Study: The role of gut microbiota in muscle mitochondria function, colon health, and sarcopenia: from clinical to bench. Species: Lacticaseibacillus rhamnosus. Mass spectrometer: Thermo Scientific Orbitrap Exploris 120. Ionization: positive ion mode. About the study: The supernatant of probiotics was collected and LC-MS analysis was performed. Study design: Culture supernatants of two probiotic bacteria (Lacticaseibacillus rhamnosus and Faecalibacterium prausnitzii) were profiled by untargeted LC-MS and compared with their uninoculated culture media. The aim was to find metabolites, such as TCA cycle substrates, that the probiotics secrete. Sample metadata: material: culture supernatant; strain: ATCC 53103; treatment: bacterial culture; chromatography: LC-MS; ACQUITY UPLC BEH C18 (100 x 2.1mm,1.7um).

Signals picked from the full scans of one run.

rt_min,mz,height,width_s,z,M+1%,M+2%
0.63,770.0,1.3e7,4,-,-,-
0.63,437.2,1.3e7,5,-,-,-
0.63,746.5,1.2e7,5,-,-,-
0.63,792.0,1.2e7,5,-,-,-
0.63,747.0,9.8e6,5,-,-,-
0.63,460.3,8.7e6,4,-,-,-
0.63,86.9,8.4e6,4,-,-,-
0.63,499.3,8.3e6,3,-,-,-
0.64,476.3,3.2e8,3,1,21,4
0.64,804.5,1.6e8,5,1,40,-
0.64,805.0,1.4e8,5,1,22,-
0.64,481.3,1.5e7,3,-,-,-
0.64,791.5,1.4e7,5,-,-,-
0.64,768.5,1.3e7,5,-,-,-
0.64,769.0,1.0e7,5,-,-,-
0.64,755.5,8.8e6,5,-,-,-
0.65,560.3,3.0e8,5,1,28,6
0.65,790.5,1.7e7,5,-,-,-
0.65,825.5,1.6e7,5,-,-,-
0.65,782.0,9.6e6,6,-,-,-
0.65,504.3,8.2e6,5,-,-,-
0.66,88.1,1.7e7,3,-,-,-
0.67,520.3,4.2e8,4,1,26,5
0.67,826.5,1.4e8,5,1,53,8
0.67,827.0,1.2e8,5,1,24,-
0.67,813.5,1.7e7,5,1,32,-
0.67,571.7,1.5e7,5,1,20,-
0.67,813.0,1.5e7,5,1,80,-
0.67,572.0,1.3e7,6,-,-,-
0.67,836.0,1.1e7,3,-,-,-
0.67,826.0,9.4e6,8,-,-,-
0.67,548.4,8.7e6,4,1,35,-
0.69,604.4,4.8e8,4,1,29,7
0.69,848.6,1.5e8,5,1,49,6
0.69,849.1,1.2e8,5,1,24,-
0.69,870.6,1.0e8,5,1,51,-
0.69,871.1,9.0e7,6,1,22,-
0.69,525.3,2.0e7,4,1,31,-
0.69,847.5,1.6e7,3,-,-,-
0.69,835.5,1.5e7,5,-,-,-
0.69,812.5,1.4e7,5,-,-,-
0.69,834.5,1.4e7,5,-,-,-
0.69,587.1,1.1e7,6,-,-,-
0.69,857.6,1.1e7,11,-,-,-
0.69,869.6,9.4e6,9,-,-,-
0.69,791.0,9.2e6,5,-,-,-
0.69,799.5,9.1e6,5,-,-,-
0.70,564.4,4.2e8,5,1,28,6
0.70,648.4,3.7e8,5,1,35,8
0.70,586.7,2.2e7,6,-,-,-
0.70,569.3,2.0e7,4,1,34,-
0.70,848.0,1.0e7,6,-,-,-
0.70,835.0,8.8e6,10,-,-,-
0.71,586.4,1.9e7,7,1,21,-
0.72,601.4,2.4e7,12,-,-,-
0.72,72.0,1.8e7,5,-,-,-
0.72,170.1,1.0e7,5,-,-,-
0.73,608.4,2.9e8,7,1,32,7
0.73,601.1,2.6e7,7,1,23,-
0.73,601.7,1.4e7,11,-,-,-
0.73,613.3,1.2e7,6,1,32,-
0.73,346.7,9.0e6,6,-,-,-
0.74,355.2,1.6e7,5,1,15,-
0.76,692.4,3.1e8,7,1,34,8
0.76,748.4,1.9e7,3,-,-,-
0.76,76.9,1.3e7,7,-,-,-
0.77,708.4,1.2e7,3,-,-,-
0.79,184.1,1.2e7,5,-,-,-
0.80,652.4,3.2e8,6,1,33,9
0.80,892.6,6.2e7,12,1,55,-
0.80,893.1,6.1e7,12,1,26,-
0.80,915.1,5.1e7,9,1,27,-
0.80,72.5,1.5e7,6,-,-,-
0.80,657.4,1.2e7,6,1,31,-
0.80,680.4,1.1e7,5,-,-,-
0.80,856.6,8.1e6,12,-,-,-
0.81,736.4,3.1e8,6,1,36,9
0.81,377.7,4.1e7,7,-,-,-
0.81,936.6,3.7e7,15,-,-,-
0.81,915.6,3.2e7,9,1,18,-
0.81,81.8,1.4e7,6,-,-,-
0.81,764.5,9.1e6,4,1,37,-
0.81,857.1,8.2e6,11,-,-,-
0.82,199.1,3.9e7,5,-,-,-
0.83,377.2,1.1e8,7,1,10,-
0.83,368.7,3.0e7,6,1,13,-
0.83,369.2,1.4e7,5,-,-,-
0.84,696.4,2.4e8,7,1,31,10
0.84,914.6,5.7e7,9,-,-,-
0.84,630.4,4.4e7,9,1,24,-
0.84,630.7,4.0e7,11,1,11,-
0.84,937.1,3.8e7,10,1,23,-
0.84,616.1,3.4e7,9,1,10,-
0.84,615.7,3.4e7,13,1,29,-
0.84,631.1,2.3e7,13,-,-,-
0.84,937.6,2.1e7,15,1,13,-
0.84,616.4,1.9e7,9,-,-,-
0.84,879.6,9.8e6,9,-,-,-
0.85,399.2,2.4e8,8,-,-,-
0.85,780.5,1.5e8,9,1,39,11
0.85,399.7,9.8e7,8,1,5,-
0.85,357.2,5.1e7,7,1,9,-
0.85,357.7,1.8e7,7,-,-,-
0.85,391.2,1.4e7,8,-,-,-
0.85,77.4,1.0e7,7,-,-,-
0.86,348.7,2.3e7,6,-,-,-
0.88,400.2,2.8e7,7,-,-,-
0.90,390.7,3.6e7,8,-,-,-
0.90,167.1,1.9e7,6,-,-,-
0.90,645.8,1.7e7,13,-,-,-
0.90,276.1,1.1e7,5,1,16,-
0.91,245.1,1.1e8,5,1,9,4
0.91,181.1,2.4e7,5,1,8,-
0.91,212.1,1.6e7,4,-,-,-
0.91,195.1,1.4e7,5,1,16,-
0.91,371.2,1.0e7,8,-,-,-
0.92,379.7,4.1e7,10,-,-,-
0.93,740.5,1.3e8,8,1,37,10
0.93,379.2,1.1e8,10,1,12,-
0.94,370.7,2.5e7,9,-,-,-
0.94,185.1,1.8e7,5,1,9,-
0.95,422.3,3.3e7,9,-,-,-
0.95,170.1,1.5e7,4,-,-,-
0.98,421.3,2.4e8,9,-,-,-
0.98,421.8,1.0e8,9,-,-,-
0.98,824.5,8.3e7,8,1,39,-
0.98,645.4,3.3e7,13,-,-,-
0.98,645.1,3.0e7,13,1,25,-
0.98,660.1,2.8e7,6,-,-,-
0.98,412.7,2.2e7,9,-,-,-
0.98,601.1,9.6e6,3,-,-,-
0.98,413.2,8.3e6,11,-,-,-
1.00,401.3,1.2e8,9,1,10,-
1.00,401.8,4.8e7,10,-,-,-
1.00,784.5,4.5e7,9,1,44,13
1.00,959.1,2.0e7,19,-,-,-
1.00,958.6,1.9e7,24,1,63,13
1.00,392.7,1.3e7,9,-,-,-
1.00,981.6,1.0e7,16,-,-,-
1.00,829.5,9.2e6,14,1,43,-
1.02,476.3,3.2e7,2,-,-,-
1.02,456.3,2.0e7,3,-,-,-
1.02,498.8,1.9e7,3,-,-,-
1.02,476.8,1.1e7,2,-,-,-
1.02,478.3,8.8e6,2,-,-,-
1.03,235.1,7.8e8,5,1,12,1
1.03,111.0,2.1e8,3,-,-,-
1.03,83.0,4.7e7,2,1,6,-
1.03,498.3,3.9e7,3,-,-,-
1.03,520.3,9.2e6,3,-,-,-
1.05,251.1,5.7e7,8,1,13,-
1.05,868.5,4.4e7,10,1,40,-
1.05,873.5,9.5e6,7,1,45,-
1.05,789.4,8.9e6,6,1,43,-
1.06,443.3,2.2e8,11,1,13,-
1.06,443.8,9.8e7,11,1,6,-
1.07,285.1,1.2e7,8,1,17,-
1.07,434.8,8.5e6,11,-,-,-
1.08,828.5,1.6e7,11,-,-,-
1.11,675.1,1.4e7,17,-,-,-
1.11,912.5,1.4e7,7,-,-,-
1.13,212.1,1.0e7,5,-,-,-
1.15,674.4,2.5e7,17,1,25,-
1.16,465.3,1.9e8,11,1,16,-
1.16,423.3,9.8e7,11,1,11,-
1.16,465.8,9.0e7,10,1,7,-
1.16,423.8,4.0e7,11,-,-,-
1.16,659.8,2.6e7,17,-,-,-
1.16,674.8,2.0e7,17,-,-,-
1.16,660.4,1.7e7,23,-,-,-
1.16,736.4,1.6e7,14,-,-,-
1.16,165.1,1.1e7,9,-,-,-
1.16,74.1,9.8e6,15,-,-,-
1.18,215.1,1.4e7,5,1,10,-
1.19,245.1,2.3e7,6,1,11,-
1.21,199.1,8.2e6,7,1,15,-
1.22,377.2,9.7e6,10,1,15,-
1.25,487.3,1.0e8,13,1,15,-
1.25,445.3,6.0e7,11,1,13,-
1.25,487.8,4.8e7,13,1,9,-
1.25,237.1,3.1e7,7,1,11,-
1.25,445.8,2.5e7,11,-,-,-
1.28,136.1,6.5e7,7,1,6,-
1.30,780.5,1.9e7,7,1,44,11
1.30,956.6,1.7e7,3,1,44,-
1.30,872.5,1.4e7,6,1,46,14
1.37,104.1,1.8e7,3,-,-,-
1.37,219.1,1.0e7,5,1,7,-
1.43,137.0,3.2e7,7,1,6,-
1.43,981.1,1.4e7,9,1,28,-
1.43,980.6,1.3e7,9,-,-,-
1.43,824.5,1.2e7,7,1,38,11
1.44,268.1,4.9e8,5,-,-,-
1.44,467.3,1.9e7,18,-,-,-
1.45,227.1,2.9e7,5,1,8,-
1.45,509.8,2.8e7,11,1,8,-
1.45,467.8,1.1e7,18,-,-,-
1.46,114.1,2.8e8,7,1,4,-
1.46,509.3,5.6e7,11,1,16,-
1.49,268.1,5.7e8,7,1,10,1
1.52,531.3,5.7e7,11,1,19,-
1.52,443.3,3.4e7,11,-,-,-
1.52,531.8,3.1e7,9,1,9,-
1.52,489.3,2.6e7,10,1,14,-
1.52,674.4,2.5e7,11,-,-,-
1.52,674.8,2.4e7,12,-,-,-
1.52,675.1,1.6e7,11,-,-,-
1.52,443.8,1.4e7,10,-,-,-
1.52,489.8,1.3e7,10,-,-,-
1.55,74.1,9.5e6,24,1,11,-
1.57,1002.6,8.9e6,16,-,-,-
1.57,1003.1,8.2e6,16,1,28,7
1.58,229.1,1.2e7,5,1,15,-
1.62,689.5,2.4e7,13,1,13,4
1.62,689.1,2.1e7,13,1,34,-
1.62,689.8,1.6e7,11,1,5,-
1.62,511.3,1.2e7,11,1,19,-
1.65,553.3,2.9e7,9,1,20,-
1.65,465.3,2.6e7,11,1,18,-
1.65,553.8,1.6e7,9,-,-,-
1.66,465.8,1.3e7,11,-,-,-
1.69,704.1,2.6e7,10,1,13,-
1.69,703.8,2.1e7,16,1,32,6
1.69,704.5,1.6e7,13,-,-,-
1.69,533.3,8.6e6,7,-,-,-
1.70,235.1,1.7e8,6,1,12,1
1.71,166.1,9.6e6,5,1,7,-
1.76,487.3,2.4e7,9,1,19,-
1.76,718.8,1.8e7,9,1,14,-
1.76,575.3,1.8e7,9,1,21,-
1.76,718.5,1.7e7,9,1,39,6
1.76,719.1,1.2e7,9,-,-,-
1.76,487.8,1.1e7,9,1,15,-
1.76,575.9,9.8e6,9,1,10,-
1.79,195.1,1.2e7,5,1,11,-
1.80,261.1,4.2e7,5,1,10,4
1.80,509.3,1.7e7,10,1,22,-
1.80,733.5,1.3e7,9,-,-,-
1.80,733.1,1.3e7,9,1,32,4
1.80,283.1,9.5e6,5,1,9,4
1.80,733.8,9.3e6,9,-,-,-
1.82,102.1,9.1e6,34,1,7,-
1.82,509.8,8.8e6,9,1,17,-
1.82,597.4,8.8e6,9,1,22,-
1.83,112.0,1.1e7,5,-,-,-
1.84,229.1,9.2e6,4,-,-,-
1.86,301.1,2.0e7,5,1,13,-
1.86,290.1,1.3e7,7,1,12,-
1.86,748.2,1.1e7,7,1,12,-
1.86,747.8,8.7e6,8,1,42,5
1.88,115.1,6.5e7,4,1,5,-
1.89,251.1,8.1e7,5,1,11,1
1.89,228.1,1.2e7,4,-,-,-
1.91,200.1,1.2e7,7,1,13,-
1.99,209.1,6.7e7,5,1,10,-
2.01,231.2,2.8e7,5,1,12,-
2.01,496.3,1.9e7,13,1,16,-
2.02,518.3,4.0e7,11,1,17,-
2.02,496.8,9.0e6,13,-,-,-
2.03,518.8,2.0e7,11,1,8,7
2.10,562.3,1.3e8,8,1,22,-
2.10,540.3,8.4e7,9,1,18,-
2.10,562.8,7.1e7,8,1,8,5
2.10,540.8,4.5e7,9,-,-,-
2.10,227.1,1.2e7,4,1,22,-
2.15,584.9,9.2e7,9,-,-,-
2.15,137.0,2.5e7,4,1,5,-
2.15,537.2,2.1e7,3,1,24,-
2.15,269.1,1.4e7,4,1,9,6
2.15,559.1,1.4e7,5,-,-,-
2.16,291.1,1.0e7,6,-,-,-
2.18,606.4,2.3e8,9,1,23,2
2.18,584.4,1.6e8,9,1,20,-
2.19,606.9,1.4e8,9,-,-,-
2.19,173.1,9.5e6,3,-,-,-
2.19,827.2,8.7e6,5,1,45,-
2.22,607.9,1.5e7,6,-,-,-
2.22,857.2,1.1e7,4,-,-,-
2.22,841.9,1.1e7,4,1,62,-
2.22,842.2,1.1e7,5,1,17,-
2.22,842.5,8.8e6,4,-,-,-
2.23,195.1,5.0e7,3,1,9,-
2.23,856.9,1.2e7,4,1,23,-
2.23,856.5,1.1e7,3,1,55,-
2.24,871.9,9.3e6,4,-,-,-
2.26,628.4,2.8e8,9,1,25,2
2.26,628.9,1.7e8,10,1,11,-
2.26,314.1,2.8e7,4,1,12,5
2.26,886.2,1.7e7,3,1,17,-
2.26,871.6,1.4e7,4,1,20,-
2.26,871.2,1.1e7,4,1,61,-
2.26,239.1,1.0e7,3,1,11,-
2.27,650.4,3.4e8,7,1,26,-
2.27,650.9,2.1e8,7,1,13,1
2.27,72.3,1.5e7,7,-,-,-
2.27,886.6,1.1e7,4,-,-,-
2.27,885.9,9.2e6,4,1,71,-
2.28,900.9,1.5e7,3,1,12,-
2.28,901.2,1.2e7,4,-,-,-
2.28,900.6,8.6e6,5,1,57,-
2.29,915.6,1.2e7,5,1,28,-
2.29,915.9,9.7e6,3,-,-,-
2.30,915.2,1.0e7,3,1,49,-
2.30,124.0,9.6e6,3,-,-,-
2.31,694.4,4.8e8,6,1,28,2
2.31,672.4,4.6e8,7,1,28,-
2.31,694.9,3.2e8,7,1,15,-
2.31,672.9,3.1e8,7,-,-,-
2.31,74.7,1.9e7,7,-,-,-
2.31,77.2,1.9e7,7,-,-,-
2.31,930.3,1.2e7,3,-,-,-
2.31,930.6,1.1e7,3,-,-,-
2.31,944.9,9.3e6,4,-,-,-
2.31,929.9,9.2e6,3,1,59,-
2.33,959.6,8.7e6,4,-,-,-
2.35,716.4,3.6e8,7,1,30,-
2.35,738.4,2.9e8,6,1,33,3
2.35,716.9,2.6e8,7,1,14,-
2.35,738.9,2.1e8,7,1,17,-
2.35,79.6,1.5e7,7,-,-,-
2.35,82.1,1.3e7,7,-,-,-
2.40,760.5,1.9e8,7,1,34,3
2.40,761.0,1.4e8,7,1,17,-
2.40,513.0,3.0e7,10,1,9,-
2.40,513.3,2.1e7,10,-,-,-
2.40,498.3,1.3e7,10,-,-,-
2.40,498.6,1.0e7,10,-,-,-
2.40,84.5,8.9e6,6,-,-,-
2.41,782.5,1.5e8,9,1,38,4
2.41,783.0,1.2e8,9,1,18,2
2.41,805.5,4.0e7,11,1,11,-
2.41,487.2,3.5e7,3,1,19,-
2.41,528.3,1.5e7,9,-,-,-
2.41,244.1,8.5e6,5,-,-,-
2.42,528.0,3.2e7,10,-,-,-
2.42,513.7,9.6e6,10,-,-,-
2.42,263.1,8.1e6,3,-,-,-
2.46,804.5,9.1e7,11,-,-,-
2.46,805.0,7.7e7,7,1,19,-
2.46,826.5,7.7e7,11,1,39,-
2.46,827.0,5.6e7,9,1,20,-
2.46,848.5,4.8e7,10,1,45,-
2.46,849.0,4.2e7,9,1,20,-
2.48,212.1,3.6e7,5,1,10,-
2.48,393.2,9.2e6,7,1,18,5
2.49,571.7,6.0e7,9,1,17,2
2.49,586.4,5.4e7,9,1,16,-
2.49,557.0,5.2e7,9,1,16,-
2.49,572.0,5.1e7,9,-,-,-
2.49,542.3,5.0e7,10,1,15,-
2.49,557.3,4.5e7,10,-,-,-
2.49,586.7,4.3e7,9,-,-,-
2.49,542.7,4.3e7,10,1,6,-
2.49,527.7,3.9e7,10,-,-,-
2.49,557.7,2.5e7,9,1,4,-
2.49,587.0,2.5e7,9,-,-,-
2.49,572.4,2.4e7,9,-,-,-
2.49,543.0,1.8e7,10,-,-,-
2.50,601.4,4.1e7,8,-,-,-
2.50,601.0,4.1e7,8,-,-,-
2.50,870.5,3.6e7,10,1,43,-
2.50,871.0,2.9e7,9,-,-,-
2.50,601.7,1.8e7,8,-,-,-
2.50,229.2,1.4e7,3,-,-,-
2.53,225.1,1.9e7,3,1,10,-
2.58,615.7,3.0e7,8,1,20,-
2.58,616.0,2.9e7,8,-,-,-
2.58,892.5,2.1e7,9,1,53,-
2.58,630.4,1.9e7,7,1,24,7
2.58,893.0,1.8e7,9,1,19,-
2.58,630.7,1.7e7,8,-,-,-
2.58,915.1,1.4e7,8,1,19,-
2.58,616.4,1.4e7,8,-,-,-
2.58,914.5,1.4e7,8,1,59,8
2.58,645.1,1.1e7,7,1,22,-
2.58,631.1,9.7e6,7,1,15,-
2.59,645.4,1.0e7,7,-,-,-
2.59,936.6,9.0e6,7,1,46,-
2.59,937.1,8.6e6,7,1,18,-
2.61,166.1,3.0e8,2,1,14,-
2.62,120.1,9.2e7,3,1,9,-
2.62,255.2,4.6e7,3,1,13,-
2.62,289.2,3.9e7,3,1,17,-
2.63,166.1,4.1e8,3,1,10,-
2.64,205.1,4.1e7,2,1,25,1
2.65,188.1,1.0e8,3,1,17,-
2.65,130.1,4.3e7,4,1,6,-
2.66,132.1,2.4e8,2,1,11,1
2.66,205.1,8.4e7,2,1,12,-
2.66,284.1,2.6e7,3,1,14,-
2.66,152.1,9.2e6,3,-,-,-
2.66,306.1,8.6e6,5,1,9,10
2.66,70.1,8.5e6,4,1,5,-
2.67,86.1,1.4e8,3,1,6,-
2.69,132.1,3.9e8,3,1,7,-
2.72,104.1,9.3e7,4,1,5,-
2.72,402.2,1.0e7,3,1,17,-
2.73,446.3,8.1e6,3,1,21,5
2.74,221.2,4.3e7,3,1,10,-
2.75,118.1,2.8e8,4,1,5,-
